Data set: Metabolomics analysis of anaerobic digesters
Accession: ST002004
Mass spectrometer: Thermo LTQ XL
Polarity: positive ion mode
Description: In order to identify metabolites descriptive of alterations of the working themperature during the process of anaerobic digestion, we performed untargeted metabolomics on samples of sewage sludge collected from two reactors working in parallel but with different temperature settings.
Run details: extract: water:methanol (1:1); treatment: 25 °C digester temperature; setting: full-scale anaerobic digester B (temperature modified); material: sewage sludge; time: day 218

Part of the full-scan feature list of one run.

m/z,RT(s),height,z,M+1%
286.107,1082,2.6e4,-,-
288.117,1082,1.5e4,-,-
414.321,1082,8.0e3,-,-
64.015,1083,3.3e5,-,-
166.106,1083,2.8e5,-,-
101.071,1083,3.5e4,-,-
146.094,1083,2.3e4,-,-
112.895,1083,1.8e4,-,-
183.548,1083,9.7e3,-,-
192.544,1083,9.1e3,-,-
81.988,1084,3.2e4,-,-
168.122,1086,1.5e4,-,-
193.144,1086,1.2e4,-,-
158.986,1086,1.1e4,-,-
89.071,1086,8.5e3,-,-
60.045,1087,1.6e4,-,-
193.142,1087,1.5e4,-,-
158.153,1087,8.7e3,-,-
502.373,1087,8.5e3,-,-
325.069,1088,1.9e4,-,-
118.086,1088,1.7e4,-,-
164.128,1089,1.1e4,-,-
208.990,1089,9.2e3,-,-
164.122,1090,2.1e4,-,-
140.002,1091,3.1e5,-,-
104.107,1091,1.0e4,-,-
150.094,1091,2.1e4,-,-
164.081,1091,9.1e3,-,-
325.073,1093,2.8e4,-,-
165.050,1093,1.0e4,-,-
268.097,1094,2.7e4,-,-
255.940,1095,9.1e3,-,-
164.103,1096,3.2e4,-,-
204.995,1098,1.5e4,-,-
269.102,1098,1.1e4,-,-
114.091,1099,2.1e4,-,-
286.122,1099,2.0e4,-,-
326.068,1100,2.1e4,-,-
192.052,1100,8.0e3,-,-
324.061,1100,7.8e3,-,-
